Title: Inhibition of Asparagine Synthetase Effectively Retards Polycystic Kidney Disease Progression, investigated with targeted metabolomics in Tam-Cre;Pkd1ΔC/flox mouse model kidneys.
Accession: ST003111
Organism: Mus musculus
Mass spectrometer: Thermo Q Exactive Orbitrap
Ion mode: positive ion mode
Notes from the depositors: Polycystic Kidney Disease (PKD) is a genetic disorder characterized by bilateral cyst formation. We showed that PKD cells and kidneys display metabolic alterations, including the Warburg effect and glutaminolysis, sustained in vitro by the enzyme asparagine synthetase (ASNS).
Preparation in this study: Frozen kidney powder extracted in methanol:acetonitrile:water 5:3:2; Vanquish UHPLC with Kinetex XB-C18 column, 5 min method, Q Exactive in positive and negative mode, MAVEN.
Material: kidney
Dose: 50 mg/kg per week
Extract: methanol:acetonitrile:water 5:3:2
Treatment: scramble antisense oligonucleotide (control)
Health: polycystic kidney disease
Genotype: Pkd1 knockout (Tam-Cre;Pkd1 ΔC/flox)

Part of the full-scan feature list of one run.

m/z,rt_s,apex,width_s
81.619,226,7.9e4,1
136.062,226,7.2e4,3
155.154,226,7.1e4,1
900.570,226,6.4e4,2
536.166,226,6.0e4,1
568.340,227,1.6e6,2
90.507,227,1.1e6,1
353.220,227,5.0e5,1
194.154,227,4.7e5,1
820.526,227,4.7e5,2
844.526,227,4.3e5,1
790.575,227,3.8e5,4
834.601,227,3.5e5,5
76.039,227,2.2e5,2
213.142,227,1.6e5,2
856.585,227,1.4e5,2
122.097,227,9.9e4,2
182.190,227,9.1e4,1
824.538,227,7.7e4,2
200.972,227,1.2e6,2
230.140,227,1.1e6,1
118.086,227,1.1e6,1
224.989,227,9.0e5,2
182.962,227,6.9e5,2
86.953,227,5.1e5,4
221.994,227,4.2e5,2
791.542,227,3.5e5,5
226.217,227,2.3e5,1
201.973,227,1.5e5,1
115.574,227,1.4e5,1
735.574,227,1.3e6,5
332.917,227,1.2e6,1
241.204,227,1.1e6,1
787.605,227,1.0e6,4
732.554,227,8.8e5,4
354.932,227,6.6e5,2
312.633,227,6.6e5,1
291.890,227,6.5e5,1
766.575,227,6.3e5,4
315.929,227,4.3e5,1
412.740,227,4.2e5,1
816.591,227,3.8e5,4
370.246,227,3.8e5,3
379.243,227,3.6e5,3
794.606,227,3.6e5,4
190.489,227,3.3e5,1
309.900,227,3.1e5,1
768.589,227,2.7e5,5
742.539,227,2.4e5,3
510.356,227,2.3e5,1
133.530,227,1.5e6,2
145.954,227,1.4e6,2
100.011,227,1.4e6,2
91.009,227,1.2e6,1
133.033,227,1.1e6,2
92.504,227,1.1e6,2
78.999,227,9.7e5,2
101.012,227,9.1e5,2
120.526,227,8.5e5,2
334.912,227,7.9e5,1
163.965,227,7.8e5,2
187.981,227,7.8e5,2
190.978,227,7.3e5,1
69.994,227,6.4e5,1
118.028,227,5.6e5,3
211.011,227,5.6e5,2
106.520,227,4.8e5,2
291.885,227,4.7e5,1
307.900,227,4.5e5,1
423.733,227,4.4e5,2
98.961,227,4.0e5,2
505.713,227,3.8e5,2
402.263,227,3.5e5,3
142.984,227,3.2e5,2
134.041,227,3.1e5,2
493.713,227,2.9e5,1
124.964,227,2.8e5,1
125.972,227,2.8e5,1
120.026,228,1.4e6,2
330.916,228,1.3e6,2
117.960,228,1.2e6,3
289.889,228,1.2e6,2
151.035,228,1.2e6,2
112.517,228,1.1e6,2
143.981,228,1.1e6,2
73.532,228,1.0e6,2
181.014,228,1.0e6,2
113.528,228,1.0e6,2
185.983,228,9.6e5,2
185.997,228,8.9e5,2
108.518,228,8.8e5,2
410.725,228,8.4e5,2
95.044,228,8.1e5,2
184.485,228,7.9e5,2
91.006,228,7.2e5,2
121.023,228,5.5e5,3
94.547,228,5.5e5,3
183.010,228,5.3e5,2
129.525,228,5.0e5,3
132.032,228,4.8e5,2
